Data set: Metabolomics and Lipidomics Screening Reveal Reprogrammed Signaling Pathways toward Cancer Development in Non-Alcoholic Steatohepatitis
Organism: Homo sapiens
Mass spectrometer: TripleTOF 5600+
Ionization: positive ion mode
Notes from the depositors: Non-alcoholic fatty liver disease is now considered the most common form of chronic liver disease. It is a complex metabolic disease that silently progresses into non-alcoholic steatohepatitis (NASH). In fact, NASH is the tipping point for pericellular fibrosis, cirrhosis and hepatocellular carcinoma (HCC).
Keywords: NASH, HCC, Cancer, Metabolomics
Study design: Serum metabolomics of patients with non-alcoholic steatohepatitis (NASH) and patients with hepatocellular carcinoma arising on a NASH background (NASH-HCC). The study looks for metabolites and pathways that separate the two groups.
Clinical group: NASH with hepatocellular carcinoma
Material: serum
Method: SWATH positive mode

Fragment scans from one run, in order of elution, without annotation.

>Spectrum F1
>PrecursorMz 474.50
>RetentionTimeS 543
341.019 / 999
465.273 / 970
445.121 / 874
429.087 / 636
443.287 / 519
457.270 / 499
342.023 / 389
133.088 / 361
446.119 / 340
466.277 / 339
$$$$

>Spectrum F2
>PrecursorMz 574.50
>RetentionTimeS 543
553.833 / 999
562.346 / 809
545.320 / 796
554.334 / 608
545.822 / 488
133.086 / 478
562.847 / 446
89.059 / 302
569.314 / 249
563.350 / 247
$$$$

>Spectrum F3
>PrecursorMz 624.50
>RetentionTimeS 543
610.181 / 999
608.382 / 998
606.373 / 714
611.182 / 710
355.073 / 640
612.184 / 600
604.357 / 479
606.868 / 459
598.362 / 365
597.855 / 356
$$$$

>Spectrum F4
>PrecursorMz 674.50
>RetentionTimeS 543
177.087 / 999
120.080 / 515
324.156 / 490
654.264 / 469
611.244 / 430
654.765 / 401
497.198 / 372
382.172 / 246
655.267 / 207
235.107 / 198
$$$$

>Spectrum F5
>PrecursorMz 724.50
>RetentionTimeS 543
699.287 / 999
177.087 / 961
698.784 / 786
699.790 / 733
324.155 / 548
709.775 / 521
718.265 / 519
720.768 / 484
717.763 / 468
710.279 / 404
$$$$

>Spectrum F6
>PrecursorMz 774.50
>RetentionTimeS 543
761.393 / 999
762.398 / 362
763.405 / 215
757.362 / 171
767.462 / 141
764.400 / 127
768.455 / 64
765.391 / 63
758.368 / 61
755.721 / 59
$$$$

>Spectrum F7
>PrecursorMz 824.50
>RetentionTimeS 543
805.421 / 999
806.424 / 402
801.392 / 293
807.427 / 244
824.489 / 206
802.390 / 153
808.431 / 95
803.390 / 68
809.458 / 24
804.390 / 22
$$$$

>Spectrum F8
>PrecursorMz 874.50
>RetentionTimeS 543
868.513 / 999
857.331 / 742
869.514 / 489
858.321 / 434
874.493 / 277
853.529 / 237
852.486 / 231
853.283 / 213
851.497 / 204
870.525 / 194
$$$$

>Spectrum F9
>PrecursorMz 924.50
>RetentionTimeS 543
912.555 / 999
698.792 / 939
914.561 / 809
915.566 / 808
920.561 / 787
922.582 / 694
900.566 / 657
699.288 / 632
905.541 / 632
913.552 / 615
$$$$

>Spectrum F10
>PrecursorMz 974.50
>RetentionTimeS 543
971.370 / 999
972.367 / 941
956.541 / 341
951.578 / 279
952.258 / 256
951.460 / 243
967.509 / 240
952.594 / 239
950.573 / 238
966.546 / 223
$$$$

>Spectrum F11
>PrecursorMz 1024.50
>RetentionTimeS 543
1018.594 / 999
1011.290 / 458
1021.275 / 424
1001.574 / 412
1016.405 / 393
1007.594 / 384
1019.612 / 371
1014.618 / 362
1012.605 / 348
1013.295 / 340
$$$$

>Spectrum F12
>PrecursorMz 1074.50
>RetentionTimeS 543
1067.577 / 999
1062.626 / 857
1063.637 / 621
1068.578 / 610
1063.538 / 385
1063.283 / 350
1053.508 / 327
1063.777 / 294
1071.426 / 286
926.338 / 285
$$$$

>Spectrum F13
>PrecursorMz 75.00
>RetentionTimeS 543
59.050 / 999
61.035 / 173
69.043 / 168
53.001 / 129
58.065 / 69
53.036 / 60
60.051 / 59
60.083 / 49
55.053 / 42
72.079 / 38
$$$$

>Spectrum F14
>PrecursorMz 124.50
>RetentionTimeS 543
118.086 / 999
58.065 / 998
65.037 / 190
59.073 / 160
77.037 / 140
110.041 / 130
56.050 / 119
67.051 / 108
73.065 / 104
121.029 / 102
$$$$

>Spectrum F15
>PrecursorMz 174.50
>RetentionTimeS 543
149.022 / 999
135.044 / 813
162.112 / 799
91.054 / 705
130.071 / 645
70.064 / 643
77.038 / 628
73.064 / 546
103.050 / 520
120.080 / 493
$$$$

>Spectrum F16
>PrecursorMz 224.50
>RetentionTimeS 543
205.160 / 999
149.025 / 905
130.068 / 887
188.075 / 848
159.083 / 648
206.083 / 582
118.066 / 577
219.059 / 573
146.061 / 531
160.076 / 449
$$$$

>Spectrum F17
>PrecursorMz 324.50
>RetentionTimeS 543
301.142 / 999
297.156 / 464
307.119 / 447
133.086 / 428
309.123 / 420
305.155 / 407
199.168 / 369
317.118 / 363
311.161 / 359
163.075 / 333
$$$$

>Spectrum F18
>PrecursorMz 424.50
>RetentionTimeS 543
133.087 / 999
89.061 / 732
392.750 / 590
404.238 / 492
384.237 / 462
412.745 / 438
177.112 / 432
393.250 / 333
413.248 / 283
384.738 / 250
$$$$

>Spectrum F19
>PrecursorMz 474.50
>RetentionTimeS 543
445.124 / 999
341.020 / 852
443.288 / 815
465.270 / 738
429.088 / 490
446.120 / 433
453.214 / 385
133.088 / 337
342.022 / 330
221.086 / 305
$$$$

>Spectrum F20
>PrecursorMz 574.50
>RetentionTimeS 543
553.828 / 999
562.342 / 844
545.315 / 730
133.084 / 701
554.332 / 555
562.842 / 478
545.816 / 465
569.309 / 364
89.058 / 354
177.111 / 292
$$$$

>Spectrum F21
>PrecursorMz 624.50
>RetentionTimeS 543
610.181 / 999
606.370 / 651
355.068 / 538
612.191 / 506
608.385 / 504
597.855 / 461
598.357 / 373
606.870 / 364
611.186 / 354
133.084 / 322
$$$$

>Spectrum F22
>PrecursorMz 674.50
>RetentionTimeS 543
177.087 / 999
324.155 / 527
120.080 / 518
654.264 / 468
611.244 / 435
654.765 / 387
497.198 / 333
382.173 / 240
235.107 / 216
663.269 / 165
$$$$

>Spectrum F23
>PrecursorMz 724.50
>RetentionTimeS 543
699.286 / 999
698.786 / 768
177.086 / 678
717.765 / 508
709.778 / 496
699.788 / 476
718.266 / 430
720.766 / 402
324.154 / 393
710.278 / 368
$$$$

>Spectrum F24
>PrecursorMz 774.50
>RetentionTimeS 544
761.391 / 999
762.396 / 369
763.397 / 250
764.369 / 158
757.355 / 153
767.468 / 149
765.376 / 87
768.459 / 76
133.085 / 57
758.727 / 53
$$$$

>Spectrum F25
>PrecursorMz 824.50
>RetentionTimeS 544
805.419 / 999
806.424 / 404
801.388 / 320
807.427 / 233
802.390 / 153
808.430 / 99
803.391 / 73
809.439 / 37
821.501 / 27
804.401 / 22
$$$$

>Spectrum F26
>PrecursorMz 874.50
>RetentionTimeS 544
868.511 / 999
869.509 / 464
857.329 / 387
851.486 / 229
870.513 / 217
858.326 / 214
853.522 / 158
852.501 / 135
859.332 / 117
853.765 / 117
$$$$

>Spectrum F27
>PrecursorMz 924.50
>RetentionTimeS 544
914.548 / 999
904.508 / 839
909.555 / 782
698.789 / 768
913.551 / 689
909.884 / 642
912.539 / 621
905.559 / 610
916.534 / 585
911.539 / 563
$$$$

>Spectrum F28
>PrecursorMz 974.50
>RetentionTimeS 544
971.373 / 999
972.357 / 519
967.555 / 356
957.571 / 342
952.261 / 307
965.473 / 254
952.604 / 240
958.554 / 222
952.940 / 213
959.567 / 202
$$$$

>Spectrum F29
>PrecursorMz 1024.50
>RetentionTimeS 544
1018.605 / 999
1001.548 / 796
1014.547 / 687
1020.610 / 668
1009.266 / 566
1011.282 / 555
996.598 / 551
1019.576 / 480
1009.486 / 477
1020.975 / 469
$$$$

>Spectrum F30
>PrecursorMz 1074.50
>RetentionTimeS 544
1067.569 / 999
1062.627 / 918
1063.619 / 729
1068.576 / 539
1063.289 / 417
1053.505 / 301
926.353 / 292
1053.268 / 276
1071.447 / 266
1067.798 / 261
$$$$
